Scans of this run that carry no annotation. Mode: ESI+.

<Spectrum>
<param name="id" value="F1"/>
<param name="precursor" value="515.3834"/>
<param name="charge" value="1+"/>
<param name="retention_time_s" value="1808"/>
<productMz>235.2322 270.2542 279.1881 307.0849 311.2244 312.1236 383.3298 405.2565 411.2851 413.3607 427.3553 430.0778 431.0813 434.3044 438.5029 441.2609 452.8525 455.3278 457.3170 458.8772 459.5084 468.4452 469.4844 473.4204 479.3584 497.3839 498.7537 507.3258</productMz>
<rel>22 15 14 14 22 16 35 13 25 36 26 26 47 13 15 31 12 50 56 19 42 12 13 28 16 100 24 35</rel>
</Spectrum>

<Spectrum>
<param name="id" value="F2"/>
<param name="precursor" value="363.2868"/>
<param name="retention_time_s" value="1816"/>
<productMz>97.8763 112.9987 143.9279 149.0229 152.8772 162.8897 163.9630 212.8191 283.2851 287.8291 363.2902</productMz>
<rel>4 7 5 11 4 4 4 4 4 4 100</rel>
</Spectrum>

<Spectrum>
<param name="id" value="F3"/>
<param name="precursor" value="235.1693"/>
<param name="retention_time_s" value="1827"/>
<productMz>109.0768 118.0449 126.8675 149.1255 161.1609 165.0614 179.2226 189.1920 193.0659 217.1307 218.0850</productMz>
<rel>6 100 5 4 5 6 15 5 10 25 4</rel>
</Spectrum>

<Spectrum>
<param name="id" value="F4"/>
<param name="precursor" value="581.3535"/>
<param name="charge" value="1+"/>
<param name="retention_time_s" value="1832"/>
<productMz>163.0580 223.1582 269.1703 305.2045 367.3092 419.7001 420.8343 477.3476 496.3631 507.3687 508.2409 521.3316 522.5576 523.4708 524.5288 525.2666 536.5159 537.2296 544.4161 546.3898 550.9194 551.6200 554.5974 562.9146 563.6174 564.5651 565.4722 572.6598</productMz>
<rel>17 19 18 14 17 17 21 17 37 21 17 31 17 52 19 70 18 19 17 26 14 34 13 24 100 89 15 45</rel>
</Spectrum>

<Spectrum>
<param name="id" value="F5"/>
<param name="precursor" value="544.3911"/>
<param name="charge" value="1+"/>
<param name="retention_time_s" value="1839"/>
<productMz>192.1819 251.0392 274.2626 355.3384 388.4011 400.7337 407.3104 415.2316 424.5075 427.3286 430.4360 432.3747 457.4020 460.5267 470.6858 481.6763 485.2939 486.2780 487.2814 495.5640 497.4679 499.7139 508.6581 509.5961 515.2516 526.3976 527.5229 528.1603</productMz>
<rel>10 7 11 8 11 11 17 11 14 7 11 9 28 8 14 24 17 11 24 13 18 24 17 20 15 91 100 16</rel>
</Spectrum>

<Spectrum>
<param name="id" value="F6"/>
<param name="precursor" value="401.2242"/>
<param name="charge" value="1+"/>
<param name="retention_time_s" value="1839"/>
<productMz>283.2629 290.1009 311.2939 312.2977 313.3005 345.1613 346.1643 395.9012 401.2236</productMz>
<rel>8 1 9 15 3 27 30 1 100</rel>
</Spectrum>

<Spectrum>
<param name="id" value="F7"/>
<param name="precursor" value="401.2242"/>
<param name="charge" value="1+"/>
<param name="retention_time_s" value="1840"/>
<productMz>109.1391 191.9835 276.1807 290.1400 311.3531 312.3101 313.3445 317.1584 344.0015 345.1666 346.1878 347.1969 357.2573 358.1803 360.1099 366.2509 367.2667 384.4110 385.3824 394.4330</productMz>
<rel>6 4 6 7 54 71 16 4 9 76 100 14 12 5 6 5 4 31 9 4</rel>
</Spectrum>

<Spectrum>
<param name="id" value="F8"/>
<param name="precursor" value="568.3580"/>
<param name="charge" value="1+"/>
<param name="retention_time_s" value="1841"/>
<productMz>401.2663 438.3810 483.5377 494.3334 503.0533 505.5117 509.7191 510.4030 522.4308 523.3839 526.1935 550.6558 551.5203 559.9886</productMz>
<rel>4 7 6 5 5 10 4 5 7 100 4 21 59 8</rel>
</Spectrum>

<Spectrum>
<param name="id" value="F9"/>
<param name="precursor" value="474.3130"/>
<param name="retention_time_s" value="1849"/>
<productMz>362.1754 418.1888 456.4433 457.3413</productMz>
<rel>11 100 5 62</rel>
</Spectrum>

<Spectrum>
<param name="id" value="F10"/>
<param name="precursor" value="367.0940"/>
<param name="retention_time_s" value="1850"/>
<productMz>109.0965 123.0952 125.0212 137.0920 139.0143 151.0219 207.1579 221.2787 227.1913 293.1559 307.1879 309.0087 331.3996 340.1271 349.2937</productMz>
<rel>4 4 5 4 6 5 5 4 4 7 14 67 12 14 100</rel>
</Spectrum>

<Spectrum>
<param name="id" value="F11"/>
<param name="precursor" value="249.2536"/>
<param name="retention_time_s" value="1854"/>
<productMz>118.0262 132.0591 161.1184 176.2184 231.2309</productMz>
<rel>21 100 8 12 6</rel>
</Spectrum>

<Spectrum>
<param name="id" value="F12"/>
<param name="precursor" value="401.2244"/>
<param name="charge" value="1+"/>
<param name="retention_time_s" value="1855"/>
<productMz>289.0995 311.2941 312.2979 345.1613 401.2234</productMz>
<rel>1 29 10 24 100</rel>
</Spectrum>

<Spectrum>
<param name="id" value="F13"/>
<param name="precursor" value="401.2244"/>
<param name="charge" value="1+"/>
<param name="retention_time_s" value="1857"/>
<productMz>193.1198 311.2851 312.2911 345.2506 346.2388 383.3619</productMz>
<rel>5 100 47 66 10 28</rel>
</Spectrum>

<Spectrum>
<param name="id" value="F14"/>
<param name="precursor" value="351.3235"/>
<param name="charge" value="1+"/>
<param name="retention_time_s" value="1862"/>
<productMz>97.0793 107.0567 123.1333 125.0917 132.9588 139.1653 155.0359 161.1690 165.1459 169.1864 176.1849 179.2070 181.1117 203.0958 204.9506 231.2616 245.2442 248.1013 249.1632 255.1932 269.0005 277.8974 293.2720 306.2861 307.3188 315.3902 334.4012 335.4070</productMz>
<rel>5 7 21 11 5 9 17 5 26 8 8 9 9 10 17 7 5 5 11 10 13 11 28 12 9 100 20 5</rel>
</Spectrum>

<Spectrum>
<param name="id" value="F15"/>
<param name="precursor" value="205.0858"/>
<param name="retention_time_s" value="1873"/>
<productMz>135.1151 147.0459 149.0886 162.0615 163.0049 163.9724 177.1751 187.0192 187.9993 195.1810</productMz>
<rel>22 26 71 9 11 100 7 37 10 10</rel>
</Spectrum>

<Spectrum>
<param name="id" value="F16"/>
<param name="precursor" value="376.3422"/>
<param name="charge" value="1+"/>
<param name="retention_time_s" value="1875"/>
<productMz>101.0711 105.9427 128.9540 160.9903 178.2234 190.8443 200.1885 296.8074 302.1865</productMz>
<rel>56 54 100 58 60 57 66 64 82</rel>
</Spectrum>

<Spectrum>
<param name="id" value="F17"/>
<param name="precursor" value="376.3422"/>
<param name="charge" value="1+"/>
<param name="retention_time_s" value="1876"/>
<productMz>109.0258 150.9577 290.8803 293.1815 316.2059 318.3096 340.9409 358.3284 359.3203</productMz>
<rel>8 8 5 6 4 6 6 43 100</rel>
</Spectrum>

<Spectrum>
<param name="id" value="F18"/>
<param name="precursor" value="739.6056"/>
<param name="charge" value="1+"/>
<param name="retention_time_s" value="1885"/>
<productMz>381.1990 430.3148 442.3408 447.0555 463.3458 473.4966 489.5378 508.3477 553.6293 575.5091 596.4387 601.2415 622.6523 627.5345 629.8383 639.9303 663.7068 665.7516 667.1501 679.5613 680.7406 682.0225 695.3636 697.5693 709.4819 721.1546 721.7767 722.8219</productMz>
<rel>27 24 20 28 37 34 20 25 25 48 27 29 22 25 39 54 54 69 31 97 79 25 21 19 74 37 100 31</rel>
</Spectrum>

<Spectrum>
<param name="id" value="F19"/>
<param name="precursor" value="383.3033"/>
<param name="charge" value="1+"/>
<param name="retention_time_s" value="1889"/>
<productMz>123.0469 127.0047 135.0909 149.1429 171.0578 177.1004 195.1873 211.1405 212.1719 219.0302 225.2247 236.2958 255.2762 281.2701 284.0751 309.2985 322.7323 337.3077 341.3065 347.3890 349.1855 352.3940 355.3984 365.2709 366.3440</productMz>
<rel>6 10 6 4 4 4 6 5 6 5 4 5 5 5 4 14 16 18 15 14 4 5 21 100 24</rel>
</Spectrum>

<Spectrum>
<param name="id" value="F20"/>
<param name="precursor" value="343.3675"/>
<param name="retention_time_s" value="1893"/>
<productMz>81.0815 82.0808 83.0939 95.0724 97.0751 98.1189 109.0927 110.0509 111.1277 112.0764 123.1327 124.1219 125.1618 135.0385 137.0554 138.0447 215.1703 221.1451 241.9347 243.1280 247.2486 273.2935 283.3008 287.3100 293.3160 301.2679 311.3391 325.3618</productMz>
<rel>12 8 21 29 29 15 24 9 13 11 10 8 8 8 11 12 11 8 8 11 17 8 16 100 29 10 83 41</rel>
</Spectrum>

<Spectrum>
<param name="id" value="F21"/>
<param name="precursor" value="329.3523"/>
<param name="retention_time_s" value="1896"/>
<productMz>95.1244 98.9839 137.0583 160.7985 170.1090 174.9916 176.9897 255.1194 268.2647 321.0084</productMz>
<rel>8 100 8 7 8 24 11 12 12 8</rel>
</Spectrum>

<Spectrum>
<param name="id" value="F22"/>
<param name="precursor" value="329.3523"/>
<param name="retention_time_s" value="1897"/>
<productMz>167.9514 174.9236 176.9746 197.1864 203.1170 209.0393 213.1013 250.9661 252.1084 252.9784 255.1166 268.3087 311.2526 312.3306 313.2762</productMz>
<rel>5 10 5 7 6 12 5 43 5 100 8 7 22 12 4</rel>
</Spectrum>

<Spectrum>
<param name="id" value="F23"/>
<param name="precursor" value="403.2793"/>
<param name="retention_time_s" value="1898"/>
<productMz>137.0186 329.2426 403.2794</productMz>
<rel>24 100 18</rel>
</Spectrum>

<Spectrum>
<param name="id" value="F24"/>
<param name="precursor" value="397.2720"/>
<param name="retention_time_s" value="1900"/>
<productMz>95.0853 104.8816 110.1039 111.1156 117.9041 128.9533 137.1336 192.2166 214.0691 258.8287 319.7360 323.2253 328.6995 341.2376 354.3712</productMz>
<rel>13 7 6 6 6 14 7 6 7 6 7 100 6 30 22</rel>
</Spectrum>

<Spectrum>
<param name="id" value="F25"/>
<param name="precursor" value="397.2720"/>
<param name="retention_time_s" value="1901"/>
<productMz>95.1132 97.0440 125.0698 165.0609 191.1257 193.1590 194.2440 195.2130 204.1346 209.1586 229.1829 239.2185 255.2367 265.2196 323.2510 337.2581 338.2315 339.3076 340.8825 351.3687 352.2145 354.2243 355.2944 360.3371 379.2770 380.2782 381.2639</productMz>
<rel>5 5 8 8 6 6 5 5 4 4 10 6 7 5 100 23 8 12 25 10 8 12 17 6 82 19 5</rel>
</Spectrum>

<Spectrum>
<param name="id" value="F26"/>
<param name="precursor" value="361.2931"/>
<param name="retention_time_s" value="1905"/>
<productMz>137.0636 146.0418 149.0578 159.1073 161.1402 163.1835 188.0615 191.1744 201.2393 202.2225 215.1563 221.2001 224.1217 227.1832 238.2365 250.2436 260.2995 265.2972 268.0547 269.2298 270.3186 284.1128 287.1347 294.2606 303.3373 325.3492 343.4081 344.2989</productMz>
<rel>7 5 15 7 10 7 11 6 5 9 6 5 6 6 5 6 9 5 7 14 12 16 7 5 6 7 100 54</rel>
</Spectrum>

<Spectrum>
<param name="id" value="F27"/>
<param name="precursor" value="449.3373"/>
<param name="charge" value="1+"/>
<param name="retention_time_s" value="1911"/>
<productMz>153.0631 155.1067 163.0357 307.3062 311.2585 329.0117 365.1804 376.3525 389.4099 391.3714 393.2413 403.7122 407.3720 413.5016 430.7587 431.4341 432.3336 433.3683</productMz>
<rel>5 4 4 7 4 4 7 7 21 11 40 5 9 19 8 100 21 11</rel>
</Spectrum>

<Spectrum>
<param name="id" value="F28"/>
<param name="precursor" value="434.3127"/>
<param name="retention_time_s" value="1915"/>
<productMz>168.0790 262.1293 265.3134 272.8974 318.2546 319.3531 321.0905 323.0589 323.9424 325.0363 331.2655 343.3448 348.9215 352.3259 360.3386 366.7677 375.2328 377.4107 378.3287 388.3639 389.2347 390.1336 391.1280 393.2235 399.4610 416.3126 417.3889 425.3627</productMz>
<rel>8 10 8 10 10 11 55 50 11 39 9 11 24 13 11 15 17 40 94 8 10 8 10 9 32 100 74 56</rel>
</Spectrum>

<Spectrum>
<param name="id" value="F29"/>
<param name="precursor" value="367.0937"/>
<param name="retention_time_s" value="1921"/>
<productMz>109.0990 255.1704 293.2867 307.3407 309.1207 311.2352 340.0911 348.4062 349.3202</productMz>
<rel>5 11 7 6 66 6 20 7 100</rel>
</Spectrum>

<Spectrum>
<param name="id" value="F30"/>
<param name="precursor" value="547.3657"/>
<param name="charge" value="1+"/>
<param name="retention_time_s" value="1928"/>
<productMz>194.2164 293.9524 341.2046 399.2663 404.2648 420.2836 428.4157 434.2770 436.8881 457.4705 462.7584 472.5161 485.3989 487.5387 488.3955 489.5228 491.4134 503.0006 504.0656 505.7327 508.8999 511.3603 512.8191 515.3279 517.6583 529.5928 530.5551 539.4816</productMz>
<rel>13 8 11 7 15 9 14 12 13 8 23 7 19 31 15 26 17 9 10 18 12 41 10 12 9 100 59 14</rel>
</Spectrum>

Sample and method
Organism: Homo sapiens
MS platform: LTQ Orbitrap Velos
Sample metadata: time: 36 h; method: lipidomics LC-MS/MS, positive mode, HSS T3, LTQ Orbitrap Velos; material: primary lung fibroblasts; treatment: icMERS-CoV infection
Project: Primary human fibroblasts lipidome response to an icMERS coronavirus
